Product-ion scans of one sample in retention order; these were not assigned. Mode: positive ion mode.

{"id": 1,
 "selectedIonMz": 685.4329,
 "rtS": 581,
 "productMz": [685.4358,683.6188,683.5599,683.3507,683.1570,682.5602,610.8528,547.2674,428.2303,398.1361,323.1371,273.1379,250.9900,206.8768,201.0302,184.8708,156.9642,138.0443],
 "i": [100.0,12.5,17.0,15.0,8.2,12.3,8.2,11.3,10.9,8.6,12.9,9.0,9.0,8.0,13.9,9.8,13.1,11.9]}

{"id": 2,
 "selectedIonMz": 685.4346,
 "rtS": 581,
 "productMz": [685.4337,683.6238,683.4946,619.0337,385.1766,371.0667,307.0646,295.0966,277.0888,269.1208,236.0792,235.1168,216.9036,211.0857,181.0640,152.0596,151.0188,139.0857],
 "i": [100.0,7.5,7.2,8.5,7.9,6.4,6.2,7.5,6.9,6.3,7.0,6.2,12.9,7.5,7.3,6.2,7.3,6.6]}

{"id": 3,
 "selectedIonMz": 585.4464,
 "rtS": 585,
 "productMz": [585.4467,583.2991,583.2205,582.4689,417.0622,401.2282,381.1500,337.1684,283.2138,283.1064,279.1085,245.1048,196.0845,183.9393,163.0464,147.0614,121.0758,80.9184],
 "i": [100.0,10.6,7.6,6.2,8.0,6.7,6.3,7.6,5.9,8.2,7.0,6.0,5.7,6.9,11.7,5.9,7.5,8.3]}

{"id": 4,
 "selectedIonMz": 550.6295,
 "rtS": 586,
 "productMz": [550.6260,515.1735,476.3051,469.9868,453.3182,427.1407,322.2393,319.1761,307.1372,299.3419,298.3372,296.3173,291.1240,266.9851,261.1251,237.0926,179.0793,153.0292],
 "i": [100.0,1.4,1.7,1.8,1.3,1.5,1.4,1.4,1.6,4.0,18.1,1.3,1.5,1.3,1.5,1.2,1.4,1.2]}

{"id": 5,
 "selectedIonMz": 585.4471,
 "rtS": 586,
 "productMz": [585.4486,583.4528,583.3342,583.2610,582.3299,522.8824,401.1274,345.1468,329.1497,311.9334,284.1431,269.1112,252.1439,235.1192,231.0868,181.9295,146.9776,132.9611],
 "i": [100.0,5.8,16.5,13.3,6.0,6.2,6.5,6.7,7.1,5.7,5.5,6.7,5.5,7.2,5.8,5.2,7.7,8.0]}

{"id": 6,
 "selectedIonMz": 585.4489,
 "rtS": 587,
 "productMz": [585.4492,583.3404,583.2960,544.9865,454.6520,418.3785,323.1355,311.1369,295.1396,283.1178,267.1061,261.0561,211.0737,209.0622,181.0603,165.0301,123.0680,118.9457],
 "i": [100.0,6.3,9.1,3.6,3.6,4.4,4.9,6.1,4.3,5.5,7.8,5.1,5.8,7.6,6.3,3.7,3.7,3.9]}

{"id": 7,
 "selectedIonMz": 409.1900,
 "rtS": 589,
 "productMz": [407.3258,407.2368,407.2055,407.1517,353.1512,349.2118,349.1512,333.1632,289.1193,223.0751,221.0975,194.1084,184.8757,179.0863,177.0763,137.0336,123.9179,97.0357],
 "i": [37.0,67.6,100.0,45.7,23.3,38.3,28.8,22.4,19.6,56.2,30.1,20.1,21.5,32.4,24.7,33.8,21.9,19.6]}

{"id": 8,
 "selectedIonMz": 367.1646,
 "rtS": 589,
 "productMz": [367.1641,365.2509,365.2166,365.1809,365.1316,349.3424,311.1282,307.1402,295.1361,265.1208,249.1340,243.9140,223.0788,221.0635,153.0289,150.9776,137.0758,80.9164],
 "i": [100.0,22.5,34.3,74.6,65.2,22.5,24.6,23.7,21.6,26.3,23.7,20.3,22.5,25.4,27.5,20.8,20.8,65.2]}

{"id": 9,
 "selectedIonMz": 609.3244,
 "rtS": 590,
 "productMz": [607.4357,607.3608,606.3998,474.9780,467.3092,439.2229,433.3635,367.1589,355.0656,309.1205,280.1509,251.1073,251.0784,249.0976,223.1162,210.0976,208.8701,197.0616],
 "i": [65.0,75.8,35.0,47.5,40.0,47.5,35.0,100.0,61.7,49.2,33.3,65.8,45.8,76.7,35.0,39.2,33.3,35.0]}

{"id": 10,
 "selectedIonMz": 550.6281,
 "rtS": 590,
 "productMz": [550.6266,547.1883,530.3738,473.2871,405.2325,368.2033,359.2255,348.0477,306.7992,299.3362,298.3349,296.3202,263.1131,227.1000,221.0977,209.0592,187.0182,123.0167],
 "i": [100.0,1.2,1.2,1.1,1.2,1.2,1.1,1.0,1.1,4.1,10.7,3.1,1.5,1.0,1.8,1.7,1.1,1.6]}

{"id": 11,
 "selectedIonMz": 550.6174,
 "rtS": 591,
 "productMz": [505.2873,379.1664,370.1598,365.0283,345.1463,299.3386,298.3375,296.3176,222.9564,216.9084,206.0694,205.0246,181.0670,165.0246,146.9798,111.0161,90.9468,80.9164],
 "i": [11.5,16.5,11.5,11.0,11.0,16.5,100.0,14.5,11.8,26.3,11.0,15.8,13.3,19.0,12.5,12.0,16.8,40.8]}

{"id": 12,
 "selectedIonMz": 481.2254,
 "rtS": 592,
 "productMz": [479.2528,479.2207,423.2348,367.0504,359.0567,312.0565,283.0994,281.1279,271.0951,267.1060,237.0952,231.0818,225.0601,207.0772,194.0759,193.0638,187.0148,80.9197],
 "i": [100.0,44.3,70.5,39.4,40.2,39.4,44.3,47.5,41.8,47.5,41.0,48.4,50.8,54.1,38.5,59.9,37.7,49.2]}

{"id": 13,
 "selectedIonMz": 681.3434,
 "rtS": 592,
 "productMz": [679.4512,526.9083,451.2065,433.3758,379.1627,339.1058,322.0647,287.0788,269.0584,265.0975,260.0728,253.0894,223.0730,216.9072,195.0879,181.0626,176.9961,80.9162],
 "i": [100.0,53.5,53.5,51.2,54.6,50.0,52.3,57.0,64.0,62.8,62.8,52.3,52.3,77.9,50.0,51.2,69.8,68.6]}

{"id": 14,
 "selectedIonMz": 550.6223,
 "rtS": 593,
 "productMz": [550.6260,548.5894,548.3495,547.3583,455.9805,418.9720,350.1157,323.1369,317.9029,309.1212,298.3337,279.1247,269.1191,198.9833,177.0703,124.0238,96.0647,80.9171],
 "i": [100.0,1.6,1.2,1.4,1.3,1.4,1.3,1.6,1.4,1.2,10.1,1.4,1.3,1.3,1.3,1.5,1.4,1.7]}

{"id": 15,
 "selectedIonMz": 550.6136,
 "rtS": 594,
 "productMz": [548.9254,545.5552,503.2224,485.3595,477.2001,425.2136,381.0131,380.9066,377.2173,299.3407,298.3360,296.3315,212.9987,206.8771,203.0504,200.1947,158.9537,139.0514],
 "i": [13.0,12.5,13.3,12.3,11.1,13.5,10.6,14.3,11.8,30.0,100.0,14.3,12.3,15.0,11.3,11.3,12.3,11.3]}

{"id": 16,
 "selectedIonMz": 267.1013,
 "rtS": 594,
 "productMz": [265.1383,233.0325,209.0593,209.0186,200.1099,197.0572,179.0476,169.0267,156.8975,138.0409,137.0330,135.0931,132.9639,124.9941,123.0573,109.0708,81.0015,80.9169],
 "i": [33.6,43.0,54.2,34.6,43.9,37.4,38.3,100.0,37.4,38.3,36.4,36.4,34.6,34.6,34.6,33.6,38.3,66.3]}

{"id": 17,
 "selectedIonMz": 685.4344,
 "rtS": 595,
 "productMz": [685.4357,683.5338,683.4158,683.3350,683.2685,682.4174,559.5280,466.9762,431.3475,353.1978,349.8864,341.1415,311.0969,297.1229,291.0708,265.0942,241.0349,219.1272],
 "i": [100.0,2.6,3.1,4.1,2.1,2.2,3.3,2.1,2.1,2.2,2.1,2.9,2.2,2.7,4.1,2.1,2.5,2.2]}

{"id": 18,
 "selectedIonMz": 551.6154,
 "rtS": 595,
 "productMz": [549.2690,516.9914,493.4746,379.1674,316.9584,299.3376,298.3347,294.1617,283.0480,275.1573,255.1273,253.1411,196.9709,191.0537,158.9415,133.0639,90.9480,80.9153],
 "i": [19.3,7.9,8.1,10.9,8.4,18.4,100.0,9.1,8.6,12.3,7.5,11.4,7.5,7.9,11.4,7.9,10.7,9.6]}

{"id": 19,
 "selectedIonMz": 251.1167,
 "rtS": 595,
 "productMz": [249.0944,235.1188,233.1490,224.9880,205.0987,205.0772,198.1193,194.1748,191.0075,156.0842,151.0788,149.0711,143.9468,127.0488,82.9137,80.9179],
 "i": [43.1,29.5,40.0,37.9,22.1,26.3,35.8,42.1,29.5,46.3,35.8,26.3,21.0,36.8,100.0,25.3]}

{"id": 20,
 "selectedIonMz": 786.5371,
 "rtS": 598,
 "productMz": [782.5844,664.4599,663.4649,551.3143,496.2614,495.2578,473.0122,432.2547,383.1350,321.1670,276.8794,245.0292,221.1010,216.9188,184.8701,125.0701,124.0612,122.0726],
 "i": [5.9,6.8,14.9,8.3,6.6,6.0,8.6,6.6,10.3,7.1,6.0,8.2,6.4,6.3,9.4,7.6,100.0,31.6]}

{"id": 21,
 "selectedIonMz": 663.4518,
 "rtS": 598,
 "productMz": [663.4507,661.3495,608.3942,607.3843,551.3270,529.2482,496.2632,495.2628,440.1958,439.1969,420.8856,384.1432,383.1335,327.0671,255.1085,193.0728,158.9420,80.9182],
 "i": [100.0,14.9,26.2,34.2,36.1,10.5,31.4,48.0,10.5,33.5,11.3,17.5,46.7,26.1,10.2,11.8,15.1,10.4]}

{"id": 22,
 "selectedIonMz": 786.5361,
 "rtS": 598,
 "productMz": [664.4530,663.4543,643.2916,618.0509,608.3701,551.3336,496.2629,495.2639,428.8578,388.0719,383.1350,341.1446,223.0745,209.0584,124.0623,123.0752,123.0114,122.0716],
 "i": [7.7,15.5,6.2,5.3,5.4,11.3,6.0,26.3,5.3,5.5,6.1,5.8,5.6,5.4,100.0,8.6,7.9,55.2]}

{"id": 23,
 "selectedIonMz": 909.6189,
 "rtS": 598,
 "productMz": [907.7418,869.0164,817.0922,686.4406,685.4531,430.9462,422.2199,375.1736,315.9545,311.1122,293.1021,277.1315,248.1558,247.1523,245.0894,216.9043,125.0643,124.0630],
 "i": [6.7,4.3,4.5,6.3,6.6,5.7,4.9,3.9,4.1,4.7,4.1,5.1,33.2,100.0,4.2,10.4,4.8,42.5]}

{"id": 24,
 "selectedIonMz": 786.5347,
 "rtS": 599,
 "productMz": [786.5400,784.7053,665.4650,664.4623,663.4532,607.3934,552.3306,551.3282,496.2710,495.2666,441.1331,417.1675,216.9073,127.0641,125.0625,124.0624,122.0716,80.9186],
 "i": [12.8,9.5,9.0,12.2,52.1,13.3,9.0,18.6,8.4,16.6,7.8,7.6,9.7,7.9,8.3,95.7,100.0,8.6]}

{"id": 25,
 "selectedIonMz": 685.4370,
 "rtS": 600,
 "productMz": [685.4363],
 "i": [100.0]}

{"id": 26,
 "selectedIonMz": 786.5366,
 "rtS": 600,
 "productMz": [786.5278,664.4570,663.4520,608.3951,607.3854,552.3427,551.3282,496.2644,495.2634,440.2011,439.1992,383.1375,237.0895,197.0565,125.0624,124.0618,123.0752,122.0708],
 "i": [4.7,13.7,17.2,6.7,11.3,6.8,14.0,6.0,18.3,8.7,13.8,4.2,3.6,4.4,5.8,100.0,6.1,60.0]}

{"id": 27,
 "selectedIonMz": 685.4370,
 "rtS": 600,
 "productMz": [685.4368],
 "i": [100.0]}

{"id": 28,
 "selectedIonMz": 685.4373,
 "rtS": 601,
 "productMz": [685.4367],
 "i": [100.0]}

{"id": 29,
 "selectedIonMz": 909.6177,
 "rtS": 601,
 "productMz": [893.5479,743.3911,686.4346,685.4328,629.3262,487.2920,455.2288,251.1099,250.1638,248.1512,247.1527,245.0808,237.1008,226.9371,198.9746,184.9670,165.0974,124.0618],
 "i": [4.1,4.9,7.3,7.4,3.9,3.2,3.7,4.1,4.4,11.4,100.0,5.9,4.4,4.9,4.3,4.5,3.9,39.1]}

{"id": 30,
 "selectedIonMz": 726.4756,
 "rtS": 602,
 "productMz": [687.4470,686.4419,685.4373],
 "i": [11.9,45.4,100.0]}

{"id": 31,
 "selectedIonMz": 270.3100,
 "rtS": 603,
 "productMz": [253.2046,249.8536,235.1109,233.0636,214.1022,211.1121,209.0974,205.0207,196.0646,189.0921,186.2012,181.0624,130.0588,129.9204,125.0324,124.9970,123.0139,82.9156],
 "i": [15.6,14.2,18.4,14.2,13.7,12.7,15.1,12.3,17.0,21.2,100.0,15.1,15.1,20.8,19.3,14.2,14.6,18.9]}

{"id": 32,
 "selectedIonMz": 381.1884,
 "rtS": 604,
 "productMz": [379.2097,379.1669,379.1212,323.1399,321.1526,315.1790,313.1491,311.1209,266.0927,251.1123,209.0599,197.0588,189.0267,181.0606,158.9348,151.0953,137.0329,80.9176],
 "i": [100.0,65.3,63.6,54.5,51.2,41.3,45.5,48.8,39.7,60.3,44.6,55.3,41.3,80.2,43.0,43.0,81.8,38.0]}

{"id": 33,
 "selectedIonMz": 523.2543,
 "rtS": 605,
 "productMz": [521.3952,521.2820,521.2321,385.2560,311.1399,311.1073,309.1660,298.3388,293.0796,291.1761,281.1402,226.9027,218.9087,216.9112,209.0602,185.0347,181.0651,164.0644],
 "i": [44.0,83.0,69.0,42.0,46.0,42.0,44.0,46.0,46.0,47.0,42.0,53.0,51.0,97.0,50.0,49.0,100.0,53.0]}

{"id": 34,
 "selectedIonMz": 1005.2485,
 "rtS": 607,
 "productMz": [1005.2501,1003.2539,1001.2825,963.3522,923.7128,703.0294,699.1482,596.9666,516.0931,449.1184,447.1178,373.0923,359.0560,355.0691,345.1687,341.1362,339.2087,205.0393],
 "i": [89.6,100.0,11.4,11.6,11.8,10.6,10.9,12.6,11.1,10.6,12.1,14.0,10.9,16.9,10.1,10.1,13.3,14.7]}

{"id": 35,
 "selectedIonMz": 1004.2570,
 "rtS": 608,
 "productMz": [1004.2458,584.1537,479.1149,477.2158,477.1126,400.9930,363.2038,363.1701,357.0646,356.0603,355.0620,347.1473,342.1430,301.0462,268.0236,240.0788,177.0716,170.9542],
 "i": [100.0,11.0,11.8,11.0,11.3,11.0,10.7,15.1,27.1,22.3,14.8,12.5,12.0,16.1,16.6,17.4,10.7,12.3]}

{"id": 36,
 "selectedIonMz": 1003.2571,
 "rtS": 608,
 "productMz": [1003.2422,965.2640,866.4794,658.2330,451.0143,429.2561,371.0920,361.0379,359.1320,339.1273,338.1562,335.0682,329.1575,260.9076,212.9913,203.0227,185.0219,102.9850],
 "i": [100.0,25.1,18.2,23.6,18.2,18.7,25.6,23.6,19.2,29.6,18.7,24.1,23.2,18.2,25.6,20.2,18.2,18.7]}

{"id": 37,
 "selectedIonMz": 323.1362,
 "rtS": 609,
 "productMz": [323.1376,321.1562,321.1251,283.0031,275.1696,265.0861,235.1131,231.0980,221.1384,219.0872,209.0638,195.0821,184.0737,181.0622,152.1391,123.0562,117.9314,80.9167],
 "i": [100.0,29.9,15.3,11.1,10.3,11.9,24.6,14.0,10.8,14.0,10.1,13.8,11.6,14.0,17.2,9.3,10.1,31.0]}

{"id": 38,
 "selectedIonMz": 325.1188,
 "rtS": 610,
 "productMz": [323.1360,292.9571,289.1292,266.0949,265.0915,237.1317,227.1042,209.0643,203.0148,193.0697,190.8855,184.9652,184.0524,167.9739,163.0530,161.0401,158.9441,90.9458],
 "i": [100.0,10.7,9.9,13.4,14.7,9.9,10.2,16.1,12.9,11.3,10.2,11.0,9.9,10.7,10.5,11.5,22.3,60.0]}

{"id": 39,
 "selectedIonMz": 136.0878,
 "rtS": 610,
 "productMz": [136.0892,122.0586,121.0632],
 "i": [100.0,4.5,14.9]}

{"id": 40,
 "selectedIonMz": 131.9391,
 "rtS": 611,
 "productMz": [131.9381,121.9416,103.9286,96.9840],
 "i": [82.8,100.0,22.1,4.6]}

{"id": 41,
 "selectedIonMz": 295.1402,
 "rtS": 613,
 "productMz": [295.1414,293.1208,293.0911,254.2727,237.0940,235.0757,227.0741,226.9321,221.1102,193.1056,181.0658,166.0294,158.9427,152.1249,123.0153,91.9507,90.9478,83.0584],
 "i": [100.0,18.0,8.3,11.0,35.4,6.4,6.7,38.8,12.0,8.3,19.2,7.8,45.4,6.7,9.6,14.3,48.9,9.3]}

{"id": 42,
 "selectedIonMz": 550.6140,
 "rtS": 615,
 "productMz": [548.7593,495.2008,381.1040,377.2186,364.1617,351.1726,299.3454,298.3354,297.3185,296.3119,267.1215,265.0892,263.1140,237.0941,202.9613,158.9454,137.0367,123.0157],
 "i": [13.0,11.6,10.9,10.4,11.9,11.6,16.4,100.0,11.1,16.4,11.1,16.4,14.5,25.1,11.4,10.7,22.8,11.4]}

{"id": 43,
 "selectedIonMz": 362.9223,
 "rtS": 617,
 "productMz": [361.2606,361.2279,361.1399,343.1594,322.9578,295.1458,293.1226,226.9369,221.0563,193.0668,179.0838,166.0358,164.9661,158.9433,132.9621,102.9850,90.9480,80.9183],
 "i": [41.3,16.2,42.7,9.6,21.0,10.4,9.8,100.0,14.0,13.8,9.2,9.2,10.0,35.3,10.2,12.4,72.2,13.0]}

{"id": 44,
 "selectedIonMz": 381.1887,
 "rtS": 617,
 "productMz": [379.2821,379.2522,379.2004,379.1718,323.1515,321.1521,295.1391,292.2006,252.1111,249.0969,243.9267,209.0638,197.0683,193.0708,158.9432,139.0486,123.0168,107.9383],
 "i": [21.4,31.0,92.1,100.0,21.0,23.6,28.0,24.9,21.4,19.7,27.1,46.7,27.5,28.4,30.6,19.7,28.8,21.4]}

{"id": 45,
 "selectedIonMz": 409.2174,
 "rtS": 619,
 "productMz": [409.2114,407.2396,407.2010,351.1762,349.1604,341.1474,291.1378,291.0986,285.1189,243.9263,242.9225,216.9115,181.0660,177.0701,137.0343,124.0533,123.0187,90.9475],
 "i": [100.0,42.6,41.9,11.9,34.0,17.4,11.6,12.1,17.9,15.1,23.7,17.4,11.2,21.2,14.9,13.7,27.7,31.6]}

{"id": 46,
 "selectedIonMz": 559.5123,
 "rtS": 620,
 "productMz": [559.5133,557.4984,557.4444,557.3173,470.1584,409.0270,299.1089,291.1117,226.9374,210.9448,200.9360,195.0834,179.0460,178.0784,145.0013,132.9685,123.0185,80.9182],
 "i": [100.0,21.4,24.2,14.4,14.7,18.7,15.0,13.5,34.9,13.5,18.3,26.3,14.4,13.5,13.5,17.4,35.2,15.6]}

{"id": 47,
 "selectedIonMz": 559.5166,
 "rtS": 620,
 "productMz": [559.5169,557.2865,432.9767,335.1815,329.1441,323.1294,263.0387,239.1085,226.9367,223.8729,223.0828,175.9357,158.9456,140.0432,124.9934,123.0217,90.9452,80.9159],
 "i": [100.0,23.2,6.8,8.5,9.2,6.5,8.6,6.8,19.3,7.4,7.9,9.8,15.2,7.7,6.5,8.9,7.6,15.5]}

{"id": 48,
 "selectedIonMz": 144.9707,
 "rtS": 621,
 "productMz": [133.9373,132.9374,131.9380,123.9400,121.9413,103.9289],
 "i": [4.0,3.3,81.9,4.6,100.0,17.8]}

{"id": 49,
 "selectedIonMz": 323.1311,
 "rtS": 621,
 "productMz": [321.2320,321.1789,321.1174,321.0857,304.1873,277.1799,267.0938,265.1701,263.1126,235.1131,223.0788,207.0794,205.0375,191.0465,167.9740,158.9469,90.9456,80.9180],
 "i": [46.4,91.4,50.0,54.3,30.0,31.4,31.4,30.7,37.9,42.2,29.3,33.6,29.3,35.7,31.4,59.3,47.1,100.0]}

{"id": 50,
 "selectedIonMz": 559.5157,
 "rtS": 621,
 "productMz": [559.5177,557.3498,557.2902,557.2547,521.1274,420.9119,393.1844,367.1315,346.9823,281.1190,277.1208,269.1196,253.0980,235.1143,218.9016,216.9063,213.0970,155.0415],
 "i": [100.0,5.1,20.6,9.9,5.6,6.8,5.0,8.9,6.5,5.3,5.7,5.2,5.1,8.6,6.0,13.0,5.1,5.0]}

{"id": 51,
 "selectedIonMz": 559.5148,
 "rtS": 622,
 "productMz": [559.5172,557.2717,519.0028,425.1865,423.8829,413.1701,375.0223,369.1818,337.1588,329.1428,326.8739,319.1780,302.9190,226.9428,217.0882,216.9096,190.9581,158.9409],
 "i": [100.0,5.3,4.2,3.1,5.2,3.0,3.2,4.1,3.3,3.8,4.2,3.5,3.3,5.6,3.3,8.3,4.2,7.6]}

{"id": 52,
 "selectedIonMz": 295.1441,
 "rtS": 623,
 "productMz": [295.1404,293.1683,293.1273,277.1290,254.2666,237.0898,236.0795,235.1159,226.9349,208.0827,195.0813,177.0736,167.0465,161.0000,158.9439,123.0149,95.0170,90.9464],
 "i": [97.5,18.8,12.2,10.5,9.8,9.2,7.1,19.7,49.6,7.5,7.5,8.5,7.0,12.6,100.0,16.3,11.0,32.6]}

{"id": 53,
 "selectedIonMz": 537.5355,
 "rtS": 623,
 "productMz": [537.5342,535.3032,535.2734,351.1802,343.2141,299.2975,283.2680,282.2654,281.2833,251.1143,233.1074,221.0988,209.0579,198.9809,193.0660,164.0614,111.0547,90.9448],
 "i": [67.3,31.3,18.9,22.3,31.6,26.1,44.7,100.0,53.6,18.2,21.7,20.6,27.5,19.9,17.9,17.9,22.0,17.9]}

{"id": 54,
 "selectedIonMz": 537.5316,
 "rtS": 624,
 "productMz": [537.5320,535.2830,535.2125,534.2731,451.2000,323.0715,310.9477,309.1172,307.1102,299.2968,282.2672,281.2826,266.1320,226.9348,216.9025,212.9924,144.9990,123.0178],
 "i": [79.2,35.5,14.5,18.9,14.5,14.2,14.5,18.7,15.3,32.9,100.0,34.5,17.9,23.4,17.1,15.3,20.0,24.5]}

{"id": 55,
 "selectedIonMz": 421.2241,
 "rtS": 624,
 "productMz": [419.2718,419.1854,387.1695,362.9531,362.1734,353.1204,287.0717,283.1011,277.1226,249.0978,244.1267,226.9404,218.9053,216.9075,172.9592,167.0479,124.0636,90.9464],
 "i": [39.5,72.3,27.1,27.7,39.0,27.1,29.4,27.7,44.1,42.4,26.6,100.0,41.8,72.9,29.4,26.6,53.7,27.1]}

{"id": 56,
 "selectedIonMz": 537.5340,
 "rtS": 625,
 "productMz": [537.5309,535.3593,535.3020,535.2482,535.1971,475.2180,293.1231,283.2731,282.2650,281.2805,250.1849,227.9103,226.9322,210.0731,207.0802,163.0524,124.0266,121.0487],
 "i": [63.9,30.4,15.1,27.2,15.3,13.1,17.3,29.2,100.0,32.9,13.6,11.9,15.6,12.6,13.1,15.3,14.1,12.4]}

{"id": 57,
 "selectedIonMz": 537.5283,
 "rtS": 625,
 "productMz": [537.5361,535.2361,534.2565,495.0032,490.9937,400.1347,388.9938,370.2087,293.1666,282.2697,277.0390,267.0973,265.0966,257.0951,217.1024,191.0523,99.0898,83.0555],
 "i": [100.0,21.5,16.2,15.1,15.1,18.9,15.5,17.5,30.6,93.3,18.2,16.5,17.8,16.5,13.8,22.9,14.1,13.8]}

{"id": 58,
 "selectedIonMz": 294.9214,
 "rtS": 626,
 "productMz": [293.2137,293.1253,293.0866,279.1252,254.2720,237.0923,235.1125,226.9395,222.1142,195.0838,160.9993,158.9453,137.0349,132.9642,130.0520,124.9946,123.0173,90.9490],
 "i": [12.4,71.3,12.2,9.6,13.1,49.1,13.9,24.2,10.1,14.4,14.6,100.0,22.9,9.4,10.3,9.4,36.4,60.6]}

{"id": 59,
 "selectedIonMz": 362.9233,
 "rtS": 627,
 "productMz": [361.3414,361.2621,361.2261,361.1317,295.1349,295.1031,294.9234,277.1266,249.0964,248.9165,237.9833,227.0076,226.9354,207.0790,158.9423,123.0629,123.0129,90.9471],
 "i": [16.3,28.5,20.0,60.0,23.4,31.3,17.0,10.3,13.3,14.5,11.5,16.1,94.9,15.4,100.0,11.7,10.3,72.9]}

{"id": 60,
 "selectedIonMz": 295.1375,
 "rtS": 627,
 "productMz": [295.1384,293.1921,293.1609,293.1222,254.2702,237.0907,235.1160,226.9347,223.0774,209.0652,195.0771,179.0509,158.9445,151.1331,123.0524,123.0146,121.0362,90.9467],
 "i": [100.0,7.3,16.4,23.4,13.5,10.8,11.1,24.9,10.5,6.8,15.4,9.6,34.5,8.3,7.9,14.1,7.9,74.3]}

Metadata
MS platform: maXis
Run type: blank
Study: 20200205 FecalKit LCMS Evaluation
